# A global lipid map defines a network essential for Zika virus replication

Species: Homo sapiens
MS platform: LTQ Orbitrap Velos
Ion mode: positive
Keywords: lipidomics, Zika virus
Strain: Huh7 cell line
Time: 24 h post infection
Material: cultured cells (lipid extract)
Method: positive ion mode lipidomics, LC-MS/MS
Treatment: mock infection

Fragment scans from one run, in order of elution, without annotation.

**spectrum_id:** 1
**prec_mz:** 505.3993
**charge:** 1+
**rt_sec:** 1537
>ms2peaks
505.4053  1.00
487.4225  0.59
488.2978  0.22
445.1943  0.20
447.2384  0.19
329.2621  0.17
446.3304  0.15
469.4583  0.13
371.2513  0.12
351.3065  0.11
496.7477  0.11
463.0229  0.10
364.9657  0.10
437.2272  0.09
END

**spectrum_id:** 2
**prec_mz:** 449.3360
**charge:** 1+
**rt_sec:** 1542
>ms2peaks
141.1288  1.00
290.1546  0.91
431.3874  0.69
142.1821  0.60
308.2822  0.45
291.2880  0.40
289.1358  0.35
391.3153  0.29
309.2913  0.24
432.4982  0.20
367.1479  0.19
365.1680  0.16
381.0142  0.11
373.3179  0.11
END

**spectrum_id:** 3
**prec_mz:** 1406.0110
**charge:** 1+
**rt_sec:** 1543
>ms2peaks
1406.0305  1.00
1346.4777  0.68
1387.9408  0.65
1369.9795  0.34
1320.5909  0.31
1348.0056  0.26
1343.8558  0.26
1324.1206  0.22
1321.8162  0.19
829.0737  0.18
1191.8844  0.16
553.4167  0.15
854.9055  0.14
1176.6624  0.14
END

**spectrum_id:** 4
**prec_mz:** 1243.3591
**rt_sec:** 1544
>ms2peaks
1225.1068  1.00
1207.3853  0.25
1161.6887  0.23
922.9747  0.23
1081.0394  0.21
1052.3347  0.21
1111.1349  0.14
1193.1089  0.13
836.5500  0.12
905.7976  0.10
960.6981  0.10
1211.9236  0.08
1210.1514  0.05
623.2029  0.04
END

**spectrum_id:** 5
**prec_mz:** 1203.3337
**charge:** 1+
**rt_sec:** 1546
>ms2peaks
429.0571  1.00
355.1097  0.68
503.0773  0.50
280.9853  0.44
431.1454  0.39
504.0500  0.37
430.1463  0.36
341.0536  0.31
356.1349  0.25
342.0462  0.25
282.0820  0.20
505.1224  0.20
357.0688  0.19
1187.4147  0.17
END

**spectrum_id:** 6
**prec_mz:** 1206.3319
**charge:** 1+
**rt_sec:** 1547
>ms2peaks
431.1065  1.00
429.1481  0.71
430.2023  0.61
355.1096  0.51
281.1295  0.48
356.1286  0.47
357.1752  0.42
505.2231  0.35
503.2137  0.31
342.0932  0.28
432.2184  0.23
341.0930  0.23
358.1945  0.22
343.0675  0.21
END

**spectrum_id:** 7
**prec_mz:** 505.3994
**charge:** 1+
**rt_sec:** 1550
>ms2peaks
487.4622  1.00
446.9877  0.56
463.1762  0.43
447.8133  0.34
488.2383  0.33
283.1224  0.31
496.8645  0.23
253.0033  0.20
417.0447  0.20
421.0794  0.20
281.2569  0.17
460.4797  0.17
423.0844  0.16
445.3208  0.16
END

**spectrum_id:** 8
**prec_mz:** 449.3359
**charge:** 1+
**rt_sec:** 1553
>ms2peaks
141.0423  1.00
290.0915  0.76
291.1320  0.68
431.2942  0.61
142.1726  0.59
85.1051  0.47
289.1377  0.34
309.2614  0.28
308.1844  0.27
391.3364  0.24
99.1014  0.22
381.0816  0.19
390.4760  0.17
432.1769  0.16
END

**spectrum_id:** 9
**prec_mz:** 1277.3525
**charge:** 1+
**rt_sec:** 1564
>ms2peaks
355.0314  1.00
429.0985  0.69
281.0388  0.34
340.9913  0.33
430.1070  0.33
431.1166  0.29
503.1243  0.27
356.1069  0.26
282.0719  0.22
357.0838  0.22
504.1986  0.19
505.1060  0.13
415.1004  0.12
1261.3052  0.11
END

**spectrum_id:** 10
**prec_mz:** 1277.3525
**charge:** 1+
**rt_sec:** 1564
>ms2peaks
355.0747  1.00
429.1539  0.83
356.0602  0.49
503.1099  0.43
430.0839  0.35
281.1068  0.31
341.0188  0.31
504.1577  0.20
282.0683  0.18
1260.2834  0.15
325.0616  0.13
342.0621  0.11
267.0440  0.11
577.1379  0.10
END

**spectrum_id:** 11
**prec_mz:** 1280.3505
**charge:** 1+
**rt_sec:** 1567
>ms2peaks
357.1065  1.00
355.9848  0.74
355.0706  0.63
431.0513  0.53
429.0579  0.49
430.0597  0.46
281.0514  0.36
340.9854  0.36
432.0792  0.35
281.9893  0.34
283.0800  0.27
505.0811  0.24
343.0381  0.21
503.0931  0.17
END

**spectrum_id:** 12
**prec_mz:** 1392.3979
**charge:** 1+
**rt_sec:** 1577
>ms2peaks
1374.9037  1.00
1375.6373  0.97
1239.9667  0.80
1362.6234  0.75
1325.7296  0.69
1267.6952  0.45
817.5231  0.41
1138.6532  0.37
1023.0895  0.33
877.7167  0.29
674.8688  0.29
1229.2712  0.28
1121.9565  0.28
870.8376  0.27
END

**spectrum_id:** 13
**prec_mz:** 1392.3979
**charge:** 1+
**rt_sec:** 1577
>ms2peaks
1248.5375  1.00
966.5364  0.70
1374.9760  0.65
1241.7946  0.59
1340.3075  0.51
1374.0557  0.48
696.6107  0.48
1008.8309  0.47
1330.0488  0.46
979.3707  0.36
547.0829  0.33
871.6230  0.28
843.4646  0.27
1356.6471  0.27
END

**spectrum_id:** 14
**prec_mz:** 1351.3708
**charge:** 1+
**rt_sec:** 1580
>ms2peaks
355.1141  1.00
429.1283  0.83
341.0225  0.51
430.1133  0.50
503.1041  0.41
356.1486  0.28
431.0827  0.28
357.1757  0.27
281.0224  0.23
504.1697  0.21
505.1548  0.18
325.0866  0.17
326.9963  0.15
1319.3556  0.15
END

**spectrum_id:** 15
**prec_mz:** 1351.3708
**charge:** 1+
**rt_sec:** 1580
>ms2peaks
429.1684  1.00
355.0772  0.99
430.1157  0.52
340.9665  0.49
503.0780  0.32
504.1221  0.25
356.1615  0.22
325.0018  0.20
281.0939  0.19
342.1133  0.12
1333.3894  0.12
358.7825  0.07
415.0610  0.06
282.1537  0.06
END

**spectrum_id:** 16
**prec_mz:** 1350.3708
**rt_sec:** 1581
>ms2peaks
429.0524  1.00
354.9698  0.79
502.9179  0.37
340.9801  0.36
280.9422  0.20
359.0326  0.10
325.0142  0.09
415.0193  0.06
326.9965  0.05
369.0311  0.05
1332.6235  0.04
295.1278  0.03
577.1298  0.03
1333.3285  0.03
END

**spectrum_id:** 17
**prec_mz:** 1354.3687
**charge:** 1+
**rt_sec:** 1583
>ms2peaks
355.0333  1.00
429.1694  0.79
431.1631  0.56
430.2326  0.56
341.0009  0.45
356.1718  0.40
432.1420  0.36
505.1171  0.33
357.1259  0.32
503.1518  0.26
343.0570  0.26
282.9655  0.25
281.0845  0.20
325.0787  0.20
END

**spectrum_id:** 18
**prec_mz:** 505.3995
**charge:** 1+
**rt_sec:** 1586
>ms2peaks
487.5356  1.00
447.1205  0.69
469.4428  0.26
252.9880  0.24
488.3694  0.23
329.2867  0.21
283.1184  0.19
280.9615  0.19
448.4467  0.18
436.8877  0.17
420.3697  0.17
421.1240  0.17
496.4577  0.16
268.9599  0.16
END

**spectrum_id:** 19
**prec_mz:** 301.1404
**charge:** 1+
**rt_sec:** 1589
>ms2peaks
245.1709  1.00
283.2331  0.51
120.8540  0.14
215.8569  0.12
260.1241  0.11
133.0345  0.09
255.2115  0.08
241.1818  0.07
239.8022  0.07
227.0224  0.06
189.1887  0.05
253.2879  0.04
259.2835  0.04
END

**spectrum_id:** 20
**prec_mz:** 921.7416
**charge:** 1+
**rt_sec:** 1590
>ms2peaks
904.7495  1.00
548.4635  0.47
547.4538  0.44
650.5098  0.38
649.5426  0.19
903.7784  0.15
574.4667  0.09
623.5148  0.08
678.5717  0.07
622.4750  0.07
624.5338  0.07
886.8050  0.07
573.5394  0.06
311.2884  0.05
END

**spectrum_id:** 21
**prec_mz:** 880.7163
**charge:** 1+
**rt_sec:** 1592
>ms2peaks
535.5171  1.00
863.7246  0.49
798.7605  0.19
559.5264  0.12
533.6193  0.11
609.6015  0.09
621.5515  0.08
311.2899  0.07
845.7634  0.06
623.6248  0.06
611.6034  0.06
571.6451  0.06
595.7092  0.06
635.5615  0.05
END

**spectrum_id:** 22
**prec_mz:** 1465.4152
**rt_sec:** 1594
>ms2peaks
578.5568  1.00
1407.3607  0.76
1448.2491  0.76
873.3622  0.74
1211.6906  0.37
1408.6923  0.36
1421.0641  0.30
1095.8625  0.30
901.8312  0.30
1389.1910  0.27
735.4273  0.25
857.4727  0.25
890.7084  0.24
1426.1726  0.19
END

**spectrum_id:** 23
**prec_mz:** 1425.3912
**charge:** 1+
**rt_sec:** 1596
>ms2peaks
429.0948  1.00
355.1719  0.88
503.0929  0.51
341.0760  0.49
356.0882  0.47
431.2043  0.42
430.1001  0.40
504.1641  0.26
341.9994  0.25
415.0338  0.22
505.1147  0.16
357.1221  0.15
327.1395  0.13
325.0559  0.12
END

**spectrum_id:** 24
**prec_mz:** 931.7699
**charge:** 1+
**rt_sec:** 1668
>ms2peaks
649.5899  1.00
625.5835  0.53
675.5704  0.34
599.5559  0.34
650.5781  0.25
626.5830  0.10
677.6527  0.09
676.5671  0.09
597.5276  0.08
600.5492  0.07
627.5731  0.07
647.6736  0.06
651.6669  0.05
603.5640  0.05
END

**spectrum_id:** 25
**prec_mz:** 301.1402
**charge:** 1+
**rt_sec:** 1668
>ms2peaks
171.2087  1.00
240.9694  0.62
185.0766  0.32
195.2113  0.31
245.1858  0.26
205.1968  0.17
284.1789  0.15
END

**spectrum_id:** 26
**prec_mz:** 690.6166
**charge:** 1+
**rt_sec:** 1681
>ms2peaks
369.2944  1.00
673.6580  0.26
672.7994  0.04
536.3292  0.03
409.3394  0.02
477.5342  0.02
175.1642  0.02
367.4275  0.02
END

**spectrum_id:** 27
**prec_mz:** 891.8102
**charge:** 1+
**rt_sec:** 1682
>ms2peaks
592.5847  1.00
591.5847  0.53
604.5889  0.47
603.5868  0.20
874.8351  0.18
564.5752  0.04
620.7106  0.04
563.5591  0.02
576.5379  0.02
632.7141  0.02
END

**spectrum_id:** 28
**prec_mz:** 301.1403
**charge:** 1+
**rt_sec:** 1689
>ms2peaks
171.1215  1.00
245.1573  0.69
241.2073  0.53
283.2284  0.48
211.1549  0.35
257.1887  0.34
193.1559  0.34
263.2970  0.31
283.9560  0.22
187.0500  0.15
133.1136  0.14
119.0715  0.08
153.0176  0.07
230.2178  0.07
END

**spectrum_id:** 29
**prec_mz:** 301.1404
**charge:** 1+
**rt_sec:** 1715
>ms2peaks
245.2075  1.00
175.1654  0.53
189.0983  0.44
163.1969  0.37
283.1891  0.34
260.2871  0.20
224.0520  0.20
135.1672  0.17
172.9486  0.17
261.0831  0.16
241.2265  0.15
219.1942  0.15
205.1548  0.14
243.0748  0.11
END

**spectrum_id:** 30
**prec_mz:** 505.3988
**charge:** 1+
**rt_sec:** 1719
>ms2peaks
487.3774  1.00
447.1477  0.79
488.4044  0.47
463.0607  0.27
437.2464  0.26
497.0910  0.25
253.0956  0.22
421.1846  0.20
387.0396  0.20
329.3792  0.20
423.1198  0.20
437.9735  0.15
267.0373  0.14
445.3425  0.13
END

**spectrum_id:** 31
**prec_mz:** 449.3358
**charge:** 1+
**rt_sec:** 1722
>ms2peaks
141.0896  1.00
291.1617  0.92
290.0822  0.84
142.1609  0.64
309.1861  0.51
431.4648  0.33
391.0690  0.30
289.1275  0.26
308.1855  0.23
389.1718  0.21
432.3596  0.13
307.3200  0.12
403.4181  0.12
335.2469  0.11
END

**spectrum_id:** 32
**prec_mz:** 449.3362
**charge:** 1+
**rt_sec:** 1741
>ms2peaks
291.0389  1.00
290.1378  0.71
141.0857  0.67
391.1668  0.60
142.1485  0.60
431.3092  0.42
99.0765  0.41
288.9547  0.36
308.2899  0.36
309.2032  0.20
433.1099  0.18
390.1889  0.17
380.9739  0.16
143.1422  0.14
END

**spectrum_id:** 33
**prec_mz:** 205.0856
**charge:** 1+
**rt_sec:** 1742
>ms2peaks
159.9978  1.00
162.1286  0.74
121.1017  0.54
118.0895  0.49
152.8638  0.46
END

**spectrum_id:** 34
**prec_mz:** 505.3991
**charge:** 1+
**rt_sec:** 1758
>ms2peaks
487.5202  1.00
447.0782  0.96
497.1542  0.80
488.5193  0.28
329.2603  0.27
463.1129  0.27
473.3942  0.27
438.3440  0.24
423.1394  0.23
406.4875  0.23
421.2427  0.21
385.2112  0.20
446.0742  0.20
434.8105  0.19
END

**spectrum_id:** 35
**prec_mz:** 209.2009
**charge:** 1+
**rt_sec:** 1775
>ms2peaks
190.9863  1.00
149.0244  0.85
139.1486  0.74
166.9074  0.42
151.0803  0.04
192.1513  0.04
137.9901  0.04
153.1555  0.04
110.1277  0.03
173.1025  0.03
124.1399  0.03
168.0098  0.03
150.1477  0.03
206.1755  0.03
END

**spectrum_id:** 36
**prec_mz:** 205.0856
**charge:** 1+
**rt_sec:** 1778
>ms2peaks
159.9982  1.00
162.1278  0.40
145.9831  0.31
169.0281  0.30
190.0590  0.22
END

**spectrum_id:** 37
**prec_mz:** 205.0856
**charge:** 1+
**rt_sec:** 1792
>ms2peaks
159.9980  1.00
145.9819  0.45
162.1276  0.44
146.9113  0.43
96.9428  0.28
195.1619  0.27
END

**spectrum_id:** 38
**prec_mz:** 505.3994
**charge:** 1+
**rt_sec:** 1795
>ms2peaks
447.0374  1.00
487.6641  0.48
496.9776  0.34
419.9865  0.27
447.9128  0.27
445.2871  0.26
355.1323  0.21
437.3109  0.20
488.4079  0.19
423.1424  0.18
421.1551  0.17
226.0609  0.16
289.1810  0.13
424.1544  0.12
END

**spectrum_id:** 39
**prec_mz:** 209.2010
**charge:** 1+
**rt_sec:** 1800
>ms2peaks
149.0199  1.00
191.0872  0.98
139.1532  0.86
182.1480  0.74
167.0237  0.48
100.1262  0.15
192.1578  0.08
166.2101  0.07
152.1962  0.06
124.1093  0.05
153.1938  0.04
136.0809  0.04
122.1544  0.04
206.1897  0.03
END

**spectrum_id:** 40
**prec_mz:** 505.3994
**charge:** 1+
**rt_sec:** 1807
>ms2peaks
447.1891  1.00
487.7317  0.41
437.1338  0.37
497.1000  0.30
446.2708  0.23
438.0152  0.21
329.3585  0.19
420.1481  0.18
423.2150  0.17
469.3587  0.16
296.7133  0.16
445.2226  0.15
279.2600  0.14
320.9869  0.14
END

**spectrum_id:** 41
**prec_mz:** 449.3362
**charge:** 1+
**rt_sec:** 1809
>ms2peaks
290.0490  1.00
141.1706  0.97
291.2470  0.96
431.4613  0.61
381.0124  0.59
391.0733  0.43
367.0930  0.36
389.3144  0.34
309.3368  0.29
343.2239  0.21
364.0700  0.21
308.1628  0.19
405.0909  0.17
432.4055  0.17
END

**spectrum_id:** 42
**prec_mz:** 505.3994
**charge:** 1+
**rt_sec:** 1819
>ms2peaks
487.3673  1.00
437.2513  0.57
447.0038  0.52
488.4470  0.44
463.2689  0.38
365.0744  0.36
445.1330  0.27
497.0239  0.26
355.0939  0.23
462.6545  0.23
341.1638  0.22
424.1739  0.20
423.2576  0.20
339.3903  0.20
END

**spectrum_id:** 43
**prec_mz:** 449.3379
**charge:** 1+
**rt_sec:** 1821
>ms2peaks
291.1965  1.00
290.2661  0.89
380.9879  0.79
142.1765  0.78
309.2361  0.63
431.4070  0.47
308.2848  0.37
389.2459  0.34
367.1633  0.29
390.3918  0.29
391.1615  0.23
99.1271  0.23
151.0824  0.20
365.1834  0.18
END

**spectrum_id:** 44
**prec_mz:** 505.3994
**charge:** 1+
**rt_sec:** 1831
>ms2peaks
446.9003  1.00
487.4125  0.44
463.2586  0.38
423.0599  0.37
329.2700  0.22
369.0740  0.20
445.4605  0.20
421.0637  0.20
420.2619  0.19
393.2126  0.18
387.1875  0.17
486.4037  0.16
190.0724  0.15
355.2095  0.14
END

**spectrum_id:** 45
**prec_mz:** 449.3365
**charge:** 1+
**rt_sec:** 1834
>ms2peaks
290.1821  1.00
142.1062  0.70
141.0504  0.70
380.9458  0.66
291.1251  0.63
367.1043  0.61
289.2320  0.52
431.2860  0.38
391.2362  0.38
308.1983  0.27
389.3283  0.24
432.3021  0.21
143.0868  0.19
309.1693  0.16
END

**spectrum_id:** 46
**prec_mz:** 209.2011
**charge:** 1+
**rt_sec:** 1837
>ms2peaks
149.0495  1.00
191.0590  0.68
182.1398  0.57
139.0604  0.53
167.0205  0.40
192.1606  0.08
124.1601  0.04
151.0189  0.03
182.8628  0.03
135.0783  0.03
122.0944  0.03
206.1302  0.02
94.0913  0.02
END

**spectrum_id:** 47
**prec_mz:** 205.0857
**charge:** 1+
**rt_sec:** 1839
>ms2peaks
159.9982  1.00
162.1276  0.70
146.9121  0.64
145.9823  0.49
178.2118  0.30
198.0990  0.30
194.9218  0.29
160.9712  0.27
130.8819  0.26
127.9983  0.26
127.0988  0.24
END

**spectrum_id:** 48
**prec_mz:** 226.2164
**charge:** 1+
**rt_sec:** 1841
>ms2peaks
86.0901  1.00
166.1026  0.56
208.1503  0.46
167.0833  0.44
140.1217  0.29
141.1699  0.23
209.2594  0.21
155.1781  0.19
123.1480  0.12
168.1241  0.09
127.1563  0.08
126.1485  0.08
184.1992  0.07
145.0258  0.06
END

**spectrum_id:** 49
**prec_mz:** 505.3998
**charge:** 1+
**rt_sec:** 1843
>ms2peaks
446.9857  1.00
445.1394  0.40
487.3897  0.39
437.1749  0.39
329.2770  0.37
369.0800  0.32
423.0395  0.28
497.0669  0.25
463.0296  0.24
488.2433  0.20
478.3947  0.17
254.9982  0.15
437.9916  0.15
449.2971  0.13
END

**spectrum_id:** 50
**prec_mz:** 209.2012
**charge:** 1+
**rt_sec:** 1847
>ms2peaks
191.0649  1.00
149.0191  0.85
182.1313  0.83
139.0882  0.76
167.0741  0.41
153.1797  0.12
126.1636  0.09
152.1895  0.08
136.1424  0.04
192.0999  0.04
150.1431  0.04
103.0939  0.03
END

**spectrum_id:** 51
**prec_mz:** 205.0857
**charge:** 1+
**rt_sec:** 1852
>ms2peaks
159.9980  1.00
145.9818  0.37
146.9119  0.33
152.9438  0.18
143.1132  0.18
117.9877  0.16
END

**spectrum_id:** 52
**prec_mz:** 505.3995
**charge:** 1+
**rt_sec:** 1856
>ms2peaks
447.2760  1.00
369.0669  0.87
423.1644  0.76
487.5858  0.76
488.4422  0.75
424.0551  0.58
463.1067  0.57
437.1518  0.53
445.2260  0.48
497.0600  0.43
448.0952  0.36
438.0407  0.34
459.4110  0.27
329.3969  0.27
END

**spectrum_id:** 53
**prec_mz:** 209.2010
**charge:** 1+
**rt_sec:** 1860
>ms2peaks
149.0280  1.00
182.1789  0.93
139.0562  0.87
191.0233  0.78
167.0667  0.47
153.1601  0.11
166.1874  0.08
151.1868  0.05
136.1710  0.04
150.1020  0.04
END

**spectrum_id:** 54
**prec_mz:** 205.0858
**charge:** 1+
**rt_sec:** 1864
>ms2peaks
159.9980  1.00
145.9826  0.90
205.0898  0.76
146.9125  0.53
163.1309  0.25
142.9601  0.25
202.1126  0.24
100.8654  0.22
125.0473  0.21
119.0277  0.19
END

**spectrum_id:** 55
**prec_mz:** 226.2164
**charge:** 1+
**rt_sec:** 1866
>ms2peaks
86.1058  1.00
166.1222  0.60
167.0868  0.55
208.1476  0.49
141.1089  0.38
140.0785  0.33
209.1509  0.27
155.1820  0.16
184.1011  0.11
123.1397  0.08
168.1614  0.08
158.9457  0.06
137.1343  0.05
180.1522  0.05
END

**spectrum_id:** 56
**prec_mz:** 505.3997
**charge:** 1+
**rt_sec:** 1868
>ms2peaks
446.9332  1.00
437.1134  0.67
497.0641  0.47
487.3776  0.39
463.2765  0.38
355.0813  0.38
423.0456  0.35
488.3261  0.35
445.5240  0.30
421.3146  0.24
329.2759  0.24
438.1881  0.22
469.8865  0.22
365.1310  0.19
END

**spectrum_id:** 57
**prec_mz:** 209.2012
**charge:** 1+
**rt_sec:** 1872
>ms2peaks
149.0668  1.00
139.0722  0.88
191.0440  0.86
182.1854  0.70
166.9687  0.59
100.0659  0.17
153.0689  0.07
151.1660  0.05
192.1984  0.04
126.1549  0.03
136.0741  0.03
133.1510  0.03
121.1119  0.02
205.9875  0.02
END

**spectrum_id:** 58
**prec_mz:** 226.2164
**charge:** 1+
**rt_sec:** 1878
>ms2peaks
72.1059  1.00
166.1401  0.96
208.2086  0.84
209.2558  0.34
154.1145  0.23
123.1580  0.14
168.1536  0.11
190.1791  0.10
170.1483  0.10
184.0434  0.10
152.1481  0.09
126.0991  0.09
158.9686  0.07
169.1485  0.07
END

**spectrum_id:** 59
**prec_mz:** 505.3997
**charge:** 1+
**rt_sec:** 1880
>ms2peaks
447.1006  1.00
437.2142  0.47
487.4379  0.30
496.8760  0.30
446.1122  0.28
355.2162  0.27
423.1725  0.24
329.3495  0.24
421.1062  0.19
445.0427  0.17
463.2415  0.17
378.9164  0.15
369.0201  0.14
357.2112  0.14
END

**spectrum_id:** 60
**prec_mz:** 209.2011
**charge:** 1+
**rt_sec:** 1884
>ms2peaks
190.9857  1.00
148.9685  0.95
139.0665  0.91
182.2330  0.69
167.0768  0.64
100.1308  0.13
166.1782  0.11
152.1519  0.08
192.2390  0.08
150.1431  0.06
126.1348  0.06
153.0358  0.06
124.1342  0.04
173.1082  0.04
END
